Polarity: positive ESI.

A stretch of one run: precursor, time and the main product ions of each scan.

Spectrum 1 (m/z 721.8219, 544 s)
abundant [above 50% of base peak]: m/z 721.817
low abundance [below 15%]: m/z 81.031,87.046,99.080,101.095,108.087,117.092,137.106,157.123,165.100,166.127,175.132,177.112,214.137,215.143,215.163,231.154,244.162,255.154,291.224,319.172,339.899,389.249,447.308,491.319,504.317,577.369,621.422,679.474,707.810,718.516,719.482,719.834,720.160

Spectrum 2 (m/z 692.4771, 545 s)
abundant [above 50% of base peak]: m/z 692.468
low abundance [below 15%]: m/z 87.044,99.080,101.079,101.095,108.085,115.077,117.090,137.110,157.089,157.118,166.126,175.131,185.121,186.121,195.150,215.146,233.172,235.160,243.162,244.161,253.160,263.173,273.177,291.214,301.193,433.275,463.277,505.340,603.412,643.766,673.453,679.464,689.517,689.536,690.474

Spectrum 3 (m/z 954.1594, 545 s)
abundant [above 50% of base peak]: m/z 954.158
low abundance [below 15%]: m/z 87.043,99.077,101.092,115.076,117.093,157.117,159.136,175.134,199.097,219.162,233.164,262.195,277.208,302.711,349.246,353.241,433.276,447.294,549.366,605.439,621.417,679.460,737.507,795.527,853.587,893.646,902.113,909.617,950.128,951.132,951.198,951.679,952.183,952.264,952.645

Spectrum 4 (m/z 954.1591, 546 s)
abundant [above 50% of base peak]: m/z 954.157
low abundance [below 15%]: m/z 99.080,108.085,115.073,117.090,157.122,159.138,175.133,176.135,231.160,233.178,262.191,307.209,335.242,358.270,387.285,389.247,447.299,447.817,481.305,563.375,607.417,679.470,723.495,795.557,875.105,902.106,914.665,942.657,949.716,950.173,950.684,951.173,951.680,952.168,952.654

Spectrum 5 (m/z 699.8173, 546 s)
abundant [above 50% of base peak]: m/z 643.436,643.769,644.101
less abundant [15-50%]: m/z 87.043,99.078,117.090,133.087,157.124,175.136,233.175,247.834,253.167,291.213,335.227,380.246,402.260,405.245,408.258,409.270,438.286,439.283,468.293,475.305,504.339,526.341,562.372,644.437,696.793,697.131,697.473,698.144
low abundance [below 15%]: m/z 81.032,166.126,388.246,445.276,467.301

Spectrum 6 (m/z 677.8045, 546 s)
abundant [above 50% of base peak]: m/z 108.085,117.091,175.133
less abundant [15-50%]: m/z 87.047,89.060,99.083,101.076,101.098,115.074,157.106,159.119,186.124,195.811,206.139,219.164,229.142,233.174,234.182,244.160,253.194,254.187,267.176,361.231,447.296,505.340,549.357,563.380,619.406,638.676,665.444,673.793,674.765,675.190,675.449,675.480,675.951

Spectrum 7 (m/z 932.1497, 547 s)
abundant [above 50% of base peak]: m/z 932.145
less abundant [15-50%]: m/z 930.637
low abundance [below 15%]: m/z 99.081,108.086,115.074,117.091,154.084,157.123,159.136,166.130,168.127,175.132,195.150,215.168,233.173,262.199,291.214,320.737,349.261,407.296,485.413,505.327,563.379,621.428,633.401,679.473,738.499,795.550,894.125,911.637,928.165,928.675,929.159,929.655,930.138,930.522

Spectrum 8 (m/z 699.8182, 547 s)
abundant [above 50% of base peak]: m/z 117.093,175.133,643.439,643.768,697.469
less abundant [15-50%]: m/z 81.029,87.046,99.079,108.085,115.076,157.127,206.141,215.144,233.173,245.154,267.178,267.847,286.863,371.244,389.248,409.265,424.267,438.296,445.275,447.305,463.294,467.300,468.308,505.330,562.367,644.105,644.769,679.459,696.465,696.797,697.134

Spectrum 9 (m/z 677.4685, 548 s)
abundant [above 50% of base peak]: m/z 99.078,108.086,115.076,117.090,166.128,233.174,447.294,673.783
less abundant [15-50%]: m/z 81.032,87.041,101.080,101.095,137.106,157.121,175.134,186.125,195.149,215.147,235.157,273.184,313.196,331.223,389.250,433.274,621.441,665.441,673.458,674.109,674.934,675.193,675.443

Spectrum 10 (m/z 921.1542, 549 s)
abundant [above 50% of base peak]: m/z 117.090,175.132,215.145,244.166,273.186,302.208,447.298,505.338,563.377,621.419,679.460,795.542,917.128,917.623
less abundant [15-50%]: m/z 99.082,101.097,115.076,186.123,233.174,243.155,264.181,331.228,360.753,389.251,503.319,619.400,677.447,735.494,737.500,738.510,793.522,796.550,853.580,854.588,911.636,916.618

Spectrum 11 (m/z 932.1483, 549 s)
abundant [above 50% of base peak]: m/z 932.145
less abundant [15-50%]: m/z 930.637
low abundance [below 15%]: m/z 87.045,101.096,115.073,117.092,157.122,159.137,161.116,168.123,175.132,197.148,204.154,226.168,233.175,255.186,262.196,291.216,349.263,407.303,621.430,679.457,737.497,795.533,928.158,928.664,929.163,929.663,929.734,930.166,930.477

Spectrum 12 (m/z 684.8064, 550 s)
abundant [above 50% of base peak]: m/z 117.090,233.175,628.764,629.090
less abundant [15-50%]: m/z 87.045,99.081,108.086,115.075,137.106,157.123,166.128,175.131,244.161,247.155,247.828,253.166,257.830,264.183,267.174,325.226,331.221,388.240,409.266,417.266,445.273,446.286,447.286,475.299,496.331,505.332,561.358,629.431,629.760,682.118,682.465,682.784

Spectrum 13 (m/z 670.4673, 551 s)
abundant [above 50% of base peak]: m/z 99.080,115.075,117.091,175.132,233.175,438.290,453.294,668.114
less abundant [15-50%]: m/z 87.044,101.079,101.095,108.086,137.107,157.124,166.130,186.125,247.156,267.176,277.176,366.733,395.251,419.263,424.774,431.282,447.292,460.285,496.828,505.337,511.334,524.340,540.859,563.374,621.421,651.428,667.449,667.790

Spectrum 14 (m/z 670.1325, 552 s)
abundant [above 50% of base peak]: m/z 117.091,175.134,233.175,667.773
less abundant [15-50%]: m/z 81.031,87.042,99.079,108.086,115.077,157.124,186.124,206.142,215.149,247.831,248.167,257.832,286.857,291.215,302.213,303.183,313.206,331.209,335.221,389.243,395.252,409.260,419.266,447.295,453.293,453.797,482.309,505.330,621.417,667.435,668.106,668.441

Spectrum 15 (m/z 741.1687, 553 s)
abundant [above 50% of base peak]: m/z 741.165
less abundant [15-50%]: m/z 739.513
low abundance [below 15%]: m/z 81.030,87.044,99.079,101.096,108.087,115.078,117.090,135.100,157.121,166.127,175.131,177.116,186.125,195.808,206.141,215.146,233.174,244.167,291.219,313.204,405.246,408.248,505.326,686.790,688.130,692.466,737.498,738.505,739.025,739.175

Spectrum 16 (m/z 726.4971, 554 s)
abundant [above 50% of base peak]: m/z 99.080,108.089,117.093,157.122,175.132,215.154,233.178,331.229,433.280,719.502,724.229,724.493,724.830
less abundant [15-50%]: m/z 87.043,87.088,101.055,137.109,194.122,337.211,397.299,439.289,453.280,503.307,511.323,561.363,672.115,672.458,673.123,677.453,678.461,681.439,710.807,723.996,724.968

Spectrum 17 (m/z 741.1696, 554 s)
abundant [above 50% of base peak]: m/z 741.165
low abundance [below 15%]: m/z 108.086,115.078,117.090,137.107,157.120,166.128,175.135,195.150,215.150,233.172,234.179,267.182,268.170,273.190,283.186,301.193,302.715,485.285,503.318,563.384,621.384,679.465,682.454,687.119,692.141,711.489,737.497,738.492,739.181,739.300,739.512,739.601

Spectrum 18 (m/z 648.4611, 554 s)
abundant [above 50% of base peak]: m/z 99.080,108.086,117.092,137.107,166.128,175.132,215.147
less abundant [15-50%]: m/z 87.042,101.081,101.095,115.075,157.104,159.121,179.119,195.149,195.804,229.834,233.174,253.847,273.186,291.222,331.223,375.233,387.240,389.254,445.275,447.292,491.319,505.332,545.363,563.372,621.421,629.429,644.777,645.108

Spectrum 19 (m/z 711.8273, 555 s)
abundant [above 50% of base peak]: m/z 117.090,175.131,233.175,708.151
less abundant [15-50%]: m/z 79.064,99.081,101.077,108.084,137.105,166.128,173.113,191.132,215.170,237.169,266.179,267.176,273.189,291.219,371.244,460.801,505.333,506.330,507.301,525.365,563.369,564.381,676.783,679.462,692.131,703.421,707.812,709.482,710.167

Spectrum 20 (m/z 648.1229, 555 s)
abundant [above 50% of base peak]: m/z 108.086,117.091,137.108,175.134
less abundant [15-50%]: m/z 81.031,87.045,99.080,101.096,115.075,157.120,166.129,186.124,195.147,195.803,215.148,233.173,235.159,273.191,291.221,389.248,447.299,505.339,563.378,644.442
low abundance [below 15%]: m/z 130.100,157.104,208.137,253.847,255.187,266.178,313.205,349.256,387.237,491.319,644.109,644.776

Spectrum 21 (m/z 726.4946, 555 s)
abundant [above 50% of base peak]: m/z 726.489
low abundance [below 15%]: m/z 99.080,101.095,115.074,117.091,118.090,137.107,157.122,166.128,175.130,233.175,244.168,313.196,345.223,361.217,395.251,419.258,431.287,437.285,445.267,447.286,563.380,563.427,579.372,608.390,629.089,640.429,677.453,679.479,680.456,722.966,724.004,724.244,724.498,724.742,724.835

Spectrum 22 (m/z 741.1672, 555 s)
abundant [above 50% of base peak]: m/z 741.167
low abundance [below 15%]: m/z 81.031,87.043,99.085,101.059,115.076,117.091,137.111,160.149,166.129,175.131,233.176,235.169,237.164,262.193,438.280,445.291,447.299,466.803,482.818,497.319,682.461,687.444,721.468,737.498,738.211,738.827,739.178,739.484

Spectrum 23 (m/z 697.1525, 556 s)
abundant [above 50% of base peak]: m/z 87.047,115.075,175.129,447.293,677.461,693.134,693.468,693.798
less abundant [15-50%]: m/z 81.034,99.079,108.086,117.092,161.117,166.127,186.121,215.147,247.834,267.174,287.189,291.214,352.209,387.239,389.242,409.258,415.255,468.296,468.807,524.347,561.356,563.371,573.910,651.427,665.450,694.139,694.474,695.476

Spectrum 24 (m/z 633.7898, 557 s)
abundant [above 50% of base peak]: m/z 108.085,117.091,137.106,630.095,630.430,631.414
less abundant [15-50%]: m/z 81.033,87.045,97.063,99.080,101.100,157.123,166.126,175.131,177.121,186.120,195.145,195.806,204.155,215.146,224.174,233.176,244.168,273.187,389.256,427.300,445.275,447.291,505.330,619.403,621.415,622.428,630.660,630.952,631.163,631.455

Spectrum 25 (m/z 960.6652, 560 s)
abundant [above 50% of base peak]: m/z 960.664
low abundance [below 15%]: m/z 87.043,99.078,115.076,117.091,157.123,159.140,166.133,175.134,186.130,233.178,291.718,320.739,409.299,445.285,447.285,505.356,561.368,621.420,679.472,726.832,737.468,761.053,793.542,795.562,836.477,853.586,874.121,911.628,931.658,947.173,956.645,957.669,958.187,958.682,959.144

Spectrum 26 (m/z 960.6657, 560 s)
abundant [above 50% of base peak]: m/z 960.664
low abundance [below 15%]: m/z 108.088,115.076,117.090,159.140,175.133,215.149,233.174,262.193,411.293,412.274,447.289,505.339,541.406,563.387,621.416,622.418,679.461,735.499,793.525,795.543,796.577,853.564,854.604,865.105,867.329,941.607,951.649,957.171,958.008,958.133,958.190,958.373,958.674,958.919

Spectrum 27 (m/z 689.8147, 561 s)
abundant [above 50% of base peak]: m/z 117.089,233.176,686.790,687.128,687.453
less abundant [15-50%]: m/z 81.032,99.079,115.076,157.112,175.133,185.116,215.143,244.166,248.165,257.834,259.174,267.177,301.200,331.209,343.208,351.228,371.241,387.238,389.256,424.265,438.279,445.274,447.284,453.296,489.825,511.341,518.335,569.385,619.405,663.449,687.787

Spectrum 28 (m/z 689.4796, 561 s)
abundant [above 50% of base peak]: m/z 115.076,117.092,175.134,687.125
less abundant [15-50%]: m/z 81.032,99.080,101.095,103.075,108.086,137.105,157.122,186.123,206.142,215.142,233.175,244.164,247.833,266.181,267.175,273.183,277.179,315.875,380.246,402.764,424.272,438.287,447.292,467.310,496.326,511.339,518.341,569.368,686.120,686.790,687.468,687.786

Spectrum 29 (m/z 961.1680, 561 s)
abundant [above 50% of base peak]: m/z 961.164
low abundance [below 15%]: m/z 99.080,101.097,115.076,117.089,157.120,159.138,175.135,215.143,233.170,282.215,282.715,332.214,342.238,419.292,563.381,621.420,623.423,679.451,737.505,793.522,795.539,853.590,880.610,911.623,957.669,958.140,958.188,958.690,958.861,959.185,959.402,959.656

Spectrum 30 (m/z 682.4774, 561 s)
abundant [above 50% of base peak]: m/z 115.076,117.091,137.103,157.121,175.133,233.176,244.166,678.464,678.795,680.468
less abundant [15-50%]: m/z 81.031,87.042,94.070,99.081,158.124,159.123,166.127,197.114,249.170,253.848,375.242,389.257,447.292,477.304,495.308,678.937,679.116,679.455,679.501,679.670

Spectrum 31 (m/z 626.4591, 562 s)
abundant [above 50% of base peak]: m/z 623.032
less abundant [15-50%]: m/z 108.086,117.092,137.105,175.133,233.176,624.034
low abundance [below 15%]: m/z 79.067,87.046,99.079,101.097,115.079,157.121,166.124,167.128,204.163,207.154,234.173,245.929,246.919,262.197,289.205,291.215,331.213,336.956,367.265,477.993,541.007,559.022,599.450,622.081,623.406,623.667,623.772,623.910,624.424

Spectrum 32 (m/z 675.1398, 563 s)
abundant [above 50% of base peak]: m/z 117.091,672.119,672.445
less abundant [15-50%]: m/z 99.080,101.095,108.085,115.073,137.106,159.142,175.132,186.122,233.175,243.166,262.844,281.854,291.213,349.259,389.253,402.262,409.266,431.786,445.278,447.292,459.293,460.310,496.332,503.324,576.898,607.401,621.414,649.106,672.536,672.782,673.122,673.443,673.497

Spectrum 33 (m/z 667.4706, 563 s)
abundant [above 50% of base peak]: m/z 663.786,664.118
less abundant [15-50%]: m/z 117.091,137.106,157.121,175.130,447.297,663.108,663.453,664.450
low abundance [below 15%]: m/z 81.032,99.082,101.095,108.087,115.075,159.120,166.125,186.124,195.808,229.825,233.177,237.158,243.162,266.177,295.201,409.268,503.308,621.413,648.440,664.506,664.794,665.439

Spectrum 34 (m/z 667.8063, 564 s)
abundant [above 50% of base peak]: m/z 117.090,664.120
less abundant [15-50%]: m/z 99.079,101.079,108.084,115.076,130.098,137.110,157.124,166.127,175.135,186.122,188.136,196.145,215.154,219.153,233.173,244.163,247.825,266.182,331.226,389.252,429.288,438.287,447.300,619.405,621.412,648.444,648.773,663.434,663.790,664.468,666.110
low abundance [below 15%]: m/z 371.238,503.316,546.367

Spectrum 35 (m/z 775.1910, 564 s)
abundant [above 50% of base peak]: m/z 775.186
low abundance [below 15%]: m/z 99.079,115.075,117.091,157.121,175.135,215.147,233.174,291.215,293.200,329.200,349.204,389.272,443.283,447.299,482.322,505.342,662.797,712.494,715.814,716.482,721.484,754.189,771.536,772.058,773.198,773.540

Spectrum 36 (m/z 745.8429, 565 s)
abundant [above 50% of base peak]: m/z 745.840
low abundance [below 15%]: m/z 99.081,103.076,115.075,117.093,137.107,166.128,175.133,208.138,215.146,235.161,237.177,247.840,291.220,292.219,358.241,371.248,390.249,395.240,419.260,431.263,564.405,696.126,738.499,741.448,741.493,741.831,742.168,742.518,743.490,743.526,743.853,744.185

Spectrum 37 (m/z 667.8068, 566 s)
abundant [above 50% of base peak]: m/z 108.087,117.090,175.134,233.175,447.293,664.125
less abundant [15-50%]: m/z 87.044,99.082,101.095,115.073,137.107,157.122,159.119,166.128,171.787,177.123,186.121,188.144,195.802,215.150,219.162,243.157,244.166,264.183,273.186,291.216,295.205,505.329,563.372,648.432,663.787,664.450,666.106

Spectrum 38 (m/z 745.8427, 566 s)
abundant [above 50% of base peak]: m/z 745.838
low abundance [below 15%]: m/z 87.044,99.082,108.087,117.090,137.108,157.102,157.123,175.134,233.173,237.075,244.166,291.181,291.225,331.231,447.294,506.342,569.892,621.409,679.461,687.125,691.485,696.134,697.129,709.479,726.820,735.525,741.835,742.517,743.539,743.841,744.193

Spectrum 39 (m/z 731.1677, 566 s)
abundant [above 50% of base peak]: m/z 731.161
less abundant [15-50%]: m/z 727.148,727.492
low abundance [below 15%]: m/z 81.032,87.043,99.080,117.093,159.139,166.131,175.133,186.122,195.152,215.148,217.158,233.176,244.163,329.185,371.252,447.297,463.292,465.276,490.311,505.330,563.382,606.388,648.440,682.124,682.470,696.487,727.826,728.163,728.493,729.518

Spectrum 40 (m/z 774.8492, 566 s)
abundant [above 50% of base peak]: m/z 774.855
low abundance [below 15%]: m/z 87.044,101.096,108.085,117.091,137.105,161.115,166.128,215.143,233.174,262.252,273.190,327.880,355.255,389.245,429.286,435.217,496.326,511.333,716.182,716.476,716.798,720.806,721.150,741.176,753.494,770.841,771.500,771.590,772.022,773.192
